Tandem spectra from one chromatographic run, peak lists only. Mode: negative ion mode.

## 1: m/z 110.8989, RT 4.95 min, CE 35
50.3955 86
56.0705 81
60.3259 78
66.7722 100
68.8518 93
72.3000 91
80.8245 82
90.3135 86
91.5999 80
101.8897 82

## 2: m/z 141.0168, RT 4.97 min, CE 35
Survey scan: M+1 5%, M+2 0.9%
59.0135 100

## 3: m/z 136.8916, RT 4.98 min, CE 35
55.0567 11
85.8794 10
93.0340 26
99.9253 43
110.0615 12
136.8913 100

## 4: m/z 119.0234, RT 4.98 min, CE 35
59.0135 100

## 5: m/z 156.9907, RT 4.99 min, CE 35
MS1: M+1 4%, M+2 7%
59.0135 100

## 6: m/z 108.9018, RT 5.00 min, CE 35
55.5273 96
56.2640 80
57.9556 91
61.7428 83
69.2277 93
80.3397 86
80.9868 87
85.3763 78
91.0800 84
97.7841 100

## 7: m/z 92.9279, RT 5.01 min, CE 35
64.0063 49
65.0140 100
65.9473 45
75.9488 40

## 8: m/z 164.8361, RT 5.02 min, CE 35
51.3276 16
62.6856 18
72.2961 19
82.0192 16
96.8548 17
99.3995 18
103.3382 20
117.3642 16
164.8359 100

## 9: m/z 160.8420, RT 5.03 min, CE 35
57.3960 9
58.1931 7
59.0134 10
100.4415 8
130.2642 6
160.8416 100

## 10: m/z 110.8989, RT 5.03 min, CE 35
66.0745 97
67.0297 100
96.1078 82

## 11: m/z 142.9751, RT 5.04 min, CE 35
59.0135 100

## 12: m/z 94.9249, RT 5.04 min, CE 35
68.2378 100
69.1693 89
82.8713 86
90.8852 92

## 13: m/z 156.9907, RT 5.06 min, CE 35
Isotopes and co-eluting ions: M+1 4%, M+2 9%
59.0135 100

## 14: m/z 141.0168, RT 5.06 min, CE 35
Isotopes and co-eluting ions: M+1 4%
59.0135 100

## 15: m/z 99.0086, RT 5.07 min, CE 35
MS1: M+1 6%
50.4170 79
68.9297 100
99.0082 94

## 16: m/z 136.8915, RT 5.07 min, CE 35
61.9879 10
93.0341 36
99.9252 31
127.9909 10
136.8913 100

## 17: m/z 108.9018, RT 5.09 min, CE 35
58.8156 65
61.8690 73
62.2212 100
70.0048 67
70.4422 75
79.6382 75
99.0103 83
103.5512 74
103.9225 71

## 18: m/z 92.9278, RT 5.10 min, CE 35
59.0134 97
65.0141 100
68.0023 54
73.0492 47
92.9276 66

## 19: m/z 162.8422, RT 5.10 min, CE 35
63.9703 6
119.0498 5
124.0019 6
143.0913 6
151.8685 6
162.8386 100

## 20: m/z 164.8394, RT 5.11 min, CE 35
57.4308 15
59.8646 15
63.5935 14
70.2973 14
84.2844 15
106.4493 14
121.0289 23
147.0447 30
155.5758 14
164.8357 100

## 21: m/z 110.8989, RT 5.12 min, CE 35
68.5861 92
69.7557 100
74.5518 86
77.3600 94
83.7591 84

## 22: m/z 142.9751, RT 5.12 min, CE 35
59.0135 100

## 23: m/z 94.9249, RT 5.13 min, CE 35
55.3811 93
64.1089 100
70.4333 79
75.1315 95
75.3630 89
86.5124 82

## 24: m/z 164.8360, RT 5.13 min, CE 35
58.0324 12
92.9958 12
98.9261 12
114.0391 12
118.1114 13
121.0290 18
135.8594 12
144.1696 13
149.0085 12
164.8358 100

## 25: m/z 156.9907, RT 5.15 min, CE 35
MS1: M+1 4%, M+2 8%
59.0135 100

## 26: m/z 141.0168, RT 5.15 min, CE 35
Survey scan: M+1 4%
59.0135 100

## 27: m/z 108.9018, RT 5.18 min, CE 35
54.9663 62
55.2728 56
65.4593 57
87.4211 62
91.3042 61
100.3203 76
108.9016 100

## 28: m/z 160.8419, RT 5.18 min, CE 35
59.0135 5
61.9878 4
123.0727 5
159.0566 4
160.8416 100

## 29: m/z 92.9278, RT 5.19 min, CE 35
56.7748 46
57.3455 45
58.6804 50
65.0140 100
92.9275 72

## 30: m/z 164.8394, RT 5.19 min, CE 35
121.0290 26
122.9658 11
147.0446 11
164.8359 100

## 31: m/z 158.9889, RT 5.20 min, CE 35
59.0135 100
61.0175 4
115.0394 3

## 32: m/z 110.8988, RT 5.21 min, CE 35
65.3492 82
94.8301 80
98.4485 71
107.1456 92
110.8987 100

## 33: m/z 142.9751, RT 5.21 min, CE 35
59.0135 100

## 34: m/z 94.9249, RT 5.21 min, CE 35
75.3513 95
79.9542 96
82.3900 91
84.5149 100

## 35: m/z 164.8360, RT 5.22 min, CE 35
62.9960 9
68.9865 9
78.9586 12
89.0523 9
90.8654 9
121.0292 19
164.8373 100

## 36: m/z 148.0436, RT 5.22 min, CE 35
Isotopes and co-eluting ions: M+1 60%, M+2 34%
58.3096 82
59.4551 91
73.7866 95
79.2642 93
90.8142 86
108.8938 100

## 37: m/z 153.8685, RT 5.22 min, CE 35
75.9701 25
81.8878 23
101.1144 27
119.0207 27
125.8276 28
153.8680 100

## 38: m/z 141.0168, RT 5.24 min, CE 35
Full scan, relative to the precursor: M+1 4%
59.0135 100

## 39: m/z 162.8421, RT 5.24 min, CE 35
69.0240 4
81.9205 4
83.8772 4
138.8728 4
150.1489 5
162.8383 100

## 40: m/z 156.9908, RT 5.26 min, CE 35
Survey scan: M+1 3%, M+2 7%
59.0135 100

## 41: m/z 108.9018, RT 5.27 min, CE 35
53.0044 23
56.9089 23
64.0847 25
108.9013 100

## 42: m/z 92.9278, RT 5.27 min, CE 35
59.0135 61
65.0139 100
73.4405 27
75.8567 40
76.2563 27
79.3380 31
79.7699 30
81.1806 26
92.9274 95

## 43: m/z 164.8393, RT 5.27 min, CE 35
78.9888 6
101.0236 8
121.0292 11
164.8375 100

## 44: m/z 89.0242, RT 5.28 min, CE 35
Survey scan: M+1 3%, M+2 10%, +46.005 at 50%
68.1435 32
72.5142 34
82.3210 37
89.0240 100

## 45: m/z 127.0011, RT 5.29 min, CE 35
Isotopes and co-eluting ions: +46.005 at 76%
55.0367 7
57.9970 6
59.0135 100
61.9175 6

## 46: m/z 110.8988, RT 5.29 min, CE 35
71.0559 75
78.9214 90
110.8986 100

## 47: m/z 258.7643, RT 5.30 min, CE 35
64.0957 6
108.9016 100
110.8986 89
167.9235 9
168.2085 7
221.8419 19

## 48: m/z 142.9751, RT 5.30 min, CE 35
59.0135 100

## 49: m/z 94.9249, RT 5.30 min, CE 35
50.5014 78
51.7649 70
66.1642 96
69.0783 83
69.1483 83
75.1075 100
87.1811 88

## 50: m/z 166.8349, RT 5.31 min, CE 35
65.0528 11
67.9218 11
91.0133 11
92.9275 46
124.0149 20
138.9522 11
166.8351 100

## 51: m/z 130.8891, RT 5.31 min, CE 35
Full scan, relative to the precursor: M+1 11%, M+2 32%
53.1382 87
74.9618 79
77.1603 83
85.7983 72
87.0448 100
93.7934 83

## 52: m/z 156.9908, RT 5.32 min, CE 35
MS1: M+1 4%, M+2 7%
59.0135 100

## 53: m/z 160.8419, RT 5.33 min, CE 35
55.8962 3
59.0134 4
61.9880 4
78.9282 3
125.9249 3
142.8162 3
149.1178 3
160.8417 100

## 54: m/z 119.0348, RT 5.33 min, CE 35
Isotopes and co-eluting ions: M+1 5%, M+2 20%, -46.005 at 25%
59.0135 100

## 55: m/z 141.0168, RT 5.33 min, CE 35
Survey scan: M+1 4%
59.0135 100

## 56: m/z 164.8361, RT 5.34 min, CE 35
58.9283 13
87.0290 13
96.9954 12
164.8354 100

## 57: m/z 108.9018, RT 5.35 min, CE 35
57.3844 98
61.1811 84
76.0153 85
84.5591 90
87.0097 100

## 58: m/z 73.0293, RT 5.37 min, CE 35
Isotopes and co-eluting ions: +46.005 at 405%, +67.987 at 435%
53.5420 100

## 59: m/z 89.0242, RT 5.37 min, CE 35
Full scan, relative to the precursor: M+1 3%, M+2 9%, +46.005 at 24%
51.2054 29
54.4860 31
59.5669 34
60.2353 29
63.2537 31
89.0239 100

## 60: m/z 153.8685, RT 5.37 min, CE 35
64.0107 17
79.9690 19
124.1576 17
153.8683 100

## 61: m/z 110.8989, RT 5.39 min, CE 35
55.9798 96
63.0787 85
71.9355 83
93.0779 100

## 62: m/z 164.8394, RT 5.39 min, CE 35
65.0757 9
95.9609 9
97.8661 8
100.8697 8
121.0289 13
128.0188 8
151.1712 9
164.8363 100

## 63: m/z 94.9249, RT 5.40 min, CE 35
51.3791 95
57.1559 86
70.1677 99
75.0031 100
77.2312 89
79.7385 86
85.2203 97
88.0678 89
90.5202 98

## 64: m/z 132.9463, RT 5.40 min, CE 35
50.9528 25
59.0133 100
74.8817 21

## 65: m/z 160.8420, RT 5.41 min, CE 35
54.1150 4
57.8943 5
59.0133 6
73.4418 4
80.7457 4
86.5566 4
90.6116 5
160.8416 100

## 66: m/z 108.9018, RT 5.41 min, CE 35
80.0501 100
87.9988 69
89.9023 82
90.1276 75

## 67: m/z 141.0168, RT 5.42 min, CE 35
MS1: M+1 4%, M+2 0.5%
59.0135 100

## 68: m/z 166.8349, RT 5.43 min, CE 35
59.8984 59
61.9995 60
76.0440 66
121.9446 66
123.8855 53
166.8341 100

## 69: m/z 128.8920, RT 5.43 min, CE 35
56.0988 80
70.5036 97
74.8654 83
77.0632 100
80.3735 88
116.5705 99

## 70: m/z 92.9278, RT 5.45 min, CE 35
51.3751 64
59.0135 57
64.6635 53
65.0141 100
65.5344 54
69.4102 52
73.9716 59
78.4177 56
88.2647 57
88.6316 54

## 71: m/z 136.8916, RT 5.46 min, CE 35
54.7687 14
57.6445 13
78.5031 13
91.6894 14
93.0341 39
99.9253 36
136.8913 100

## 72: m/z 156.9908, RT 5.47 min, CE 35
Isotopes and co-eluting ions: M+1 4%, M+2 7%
59.0135 100

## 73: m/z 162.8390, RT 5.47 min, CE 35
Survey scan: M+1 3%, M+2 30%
54.2896 11
55.8340 12
58.4256 11
62.9429 11
73.7900 10
99.4192 11
121.4936 11
123.0058 10
157.2348 12
162.8387 100

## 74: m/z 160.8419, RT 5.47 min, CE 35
59.0134 15
59.9041 9
85.6405 9
91.7840 9
96.1669 9
102.2876 9
111.2379 9
141.4245 10
152.4386 9
160.8416 100

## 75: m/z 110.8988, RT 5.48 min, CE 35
51.6846 74
54.3533 85
56.2761 75
58.6958 76
58.8375 78
61.9383 87
63.7294 77
64.1543 80
90.6291 76
91.9564 100

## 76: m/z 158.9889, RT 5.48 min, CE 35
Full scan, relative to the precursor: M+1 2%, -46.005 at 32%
59.0135 100
60.0167 4
61.0177 7

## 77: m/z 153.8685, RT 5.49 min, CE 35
52.1270 28
55.5817 27
58.6874 30
72.7556 27
84.5055 31
90.1563 27
100.4923 25
103.4345 32
115.9547 29
153.8682 100

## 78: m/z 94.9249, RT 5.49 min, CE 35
56.5095 99
82.7780 100
83.3316 80
86.8751 95
87.5187 84

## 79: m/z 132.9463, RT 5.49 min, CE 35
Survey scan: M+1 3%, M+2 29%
55.4642 19
59.0135 100
74.4741 18
88.7488 19

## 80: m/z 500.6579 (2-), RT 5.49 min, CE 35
78.9587 100
134.0467 32
158.9253 10
211.0010 6
315.0228 7
339.0776 10
346.0557 6
357.0887 8
382.5486 12
686.1405 7

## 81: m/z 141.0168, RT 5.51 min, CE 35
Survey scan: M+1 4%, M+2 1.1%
59.0135 100

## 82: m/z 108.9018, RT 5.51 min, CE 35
53.3091 78
55.1560 100
58.3751 94
63.0939 91
68.4241 97
71.8459 86
78.1910 90
96.3834 89
101.6891 80

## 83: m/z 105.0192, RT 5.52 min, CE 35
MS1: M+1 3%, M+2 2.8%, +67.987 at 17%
59.0135 100

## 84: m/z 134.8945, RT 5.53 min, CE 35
52.0735 17
59.0134 24
75.0082 24
92.0251 23
99.9252 29
107.0357 21
134.8941 100

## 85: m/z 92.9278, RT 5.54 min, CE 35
55.9271 43
59.0134 53
64.0062 43
65.0141 100
70.0419 40

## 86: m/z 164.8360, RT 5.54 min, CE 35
90.0797 42
121.0289 100
133.8464 40
140.1518 43
164.8352 55

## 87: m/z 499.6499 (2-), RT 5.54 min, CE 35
78.9587 100
96.9693 6
134.0468 40
158.9250 8
272.9568 7
315.0231 9
339.0781 17
357.0896 10
382.5486 24
686.1433 8

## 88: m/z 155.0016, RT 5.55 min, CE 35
59.0135 100

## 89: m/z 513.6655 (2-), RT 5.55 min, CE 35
78.9587 100
96.9693 11
134.0466 49
158.9247 13
339.0790 12
357.0883 13
382.5496 28
477.1716 15
686.1398 12
948.3781 11

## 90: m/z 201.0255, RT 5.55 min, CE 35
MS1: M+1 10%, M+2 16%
59.0135 100
147.8242 7
164.8355 26
166.8324 8
172.9832 6

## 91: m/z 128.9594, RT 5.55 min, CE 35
51.7182 66
59.0135 100
64.5355 68
82.2222 86
83.0704 74
86.4278 70
96.3530 89
110.5662 72
115.1508 78
126.8230 71

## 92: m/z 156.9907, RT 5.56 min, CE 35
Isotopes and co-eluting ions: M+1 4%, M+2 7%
59.0135 100

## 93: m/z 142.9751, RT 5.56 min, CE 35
59.0135 100

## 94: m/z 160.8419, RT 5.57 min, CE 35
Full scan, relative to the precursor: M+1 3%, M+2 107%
57.9144 18
59.0134 32
64.9210 19
102.0617 21
120.8831 23
160.8418 100

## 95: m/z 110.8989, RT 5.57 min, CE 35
57.5550 70
61.3861 69
63.9704 100
71.1133 65
88.3210 63
100.5845 79

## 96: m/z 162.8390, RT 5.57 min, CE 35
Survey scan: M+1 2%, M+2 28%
61.9878 28
111.9155 20
123.0672 22
159.8863 26
162.8385 100

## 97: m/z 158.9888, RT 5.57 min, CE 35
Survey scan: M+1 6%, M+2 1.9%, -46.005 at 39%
59.0135 100
60.0168 3
61.0176 4

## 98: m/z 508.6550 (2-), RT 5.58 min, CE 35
78.9587 100
134.0467 28
158.9246 11
211.0008 8
272.9573 7
339.0776 12
357.0884 8
382.5502 18
508.6543 11
686.1420 12

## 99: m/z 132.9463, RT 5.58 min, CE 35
55.4951 20
59.0134 100
105.4757 22

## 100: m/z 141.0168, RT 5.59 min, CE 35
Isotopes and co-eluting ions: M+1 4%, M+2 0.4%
59.0135 100

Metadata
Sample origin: Vibrio cholerae
Instrument: Thermo Fusion Orbitrap
Run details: strain: N16961 background; material: bacterial cells; method: hilic neg; factor: mutanat; sample source: Bacterial origin
Data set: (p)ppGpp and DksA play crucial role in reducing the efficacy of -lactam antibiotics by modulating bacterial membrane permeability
